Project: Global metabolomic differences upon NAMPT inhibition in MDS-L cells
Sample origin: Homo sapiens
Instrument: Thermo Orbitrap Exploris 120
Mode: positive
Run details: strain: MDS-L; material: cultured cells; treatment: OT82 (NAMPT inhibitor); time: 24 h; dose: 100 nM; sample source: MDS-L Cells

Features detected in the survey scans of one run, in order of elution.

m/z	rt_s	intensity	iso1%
70.991	228	3.9e5	-
91.028	228	3.8e5	-
406.748	228	3.4e5	-
131.023	228	3.4e5	-
175.492	228	3.1e5	-
285.894	228	3.1e5	-
478.330	228	2.5e5	-
176.492	228	2.5e5	-
174.999	228	2.2e5	-
412.740	228	2.1e5	-
123.049	228	4.0e5	-
82.022	228	3.4e5	-
876.519	228	2.9e5	-
163.984	228	2.5e5	-
119.029	229	4.6e5	-
131.022	229	4.6e5	-
876.118	229	4.0e5	-
150.996	229	3.9e5	-
887.303	229	2.4e5	-
203.022	229	2.4e5	-
107.518	229	2.3e5	-
193.504	229	2.2e5	-
196.994	229	2.8e5	-
92.522	229	2.3e5	-
168.999	229	4.2e5	-
137.037	229	4.2e5	-
196.017	229	3.7e5	-
133.975	229	3.4e5	-
119.515	229	3.3e5	-
114.022	229	3.0e5	-
166.004	229	1.8e5	-
117.026	230	2.3e5	-
96.011	230	2.2e5	-
191.001	230	2.1e5	-
876.319	230	4.5e5	-
155.975	230	2.1e5	-
117.024	230	2.7e5	-
98.016	230	2.5e5	-
161.494	230	1.9e5	-
112.023	231	2.7e5	-
221.994	231	1.3e5	-
166.991	231	2.4e5	-
117.028	231	2.0e5	-
147.031	231	4.4e5	-
127.972	231	3.8e5	-
98.984	231	2.1e5	-
247.468	231	1.6e5	-
193.504	231	1.6e5	-
173.030	232	4.9e5	-
132.004	232	2.4e5	-
138.495	232	2.0e5	-
121.966	232	2.6e5	-
118.017	232	1.4e5	-
150.014	233	2.8e5	-
145.986	233	2.0e5	-
84.081	233	1.6e5	-
135.970	233	1.3e5	-
133.033	234	1.3e5	-
150.988	234	1.1e5	-
199.029	234	1.3e5	-
109.516	234	1.2e5	-
97.969	234	1.2e5	-
102.010	234	2.7e5	-
201.976	234	2.1e5	-
266.938	234	1.8e5	-
103.009	234	1.4e5	-
111.541	234	9.0e4	-
779.520	235	1.7e5	-
714.642	235	1.4e5	-
354.841	235	2.4e5	-
114.517	235	1.8e5	-
132.102	235	1.2e5	-
196.997	235	1.1e5	-
165.983	235	5.0e5	-
119.029	235	2.8e5	-
286.906	235	1.8e5	-
281.914	235	1.8e5	-
118.029	235	1.4e5	-
250.960	235	1.1e5	-
133.530	235	9.3e4	-
93.004	236	3.6e5	-
270.887	236	1.1e5	-
242.884	236	2.8e5	-
174.957	236	1.7e5	-
113.029	236	1.1e5	-
139.018	236	9.9e4	-
249.913	237	1.5e5	-
387.814	237	1.3e5	-
857.171	237	1.3e5	-
788.811	237	1.7e5	-
78.500	237	1.1e5	-
254.915	237	2.5e5	-
213.983	237	1.4e5	-
332.893	237	1.2e5	-
114.558	237	8.3e4	-
271.227	237	7.8e4	-
131.930	237	2.4e5	-
239.889	237	1.6e5	-
303.884	237	1.5e5	-
72.937	237	1.5e5	-
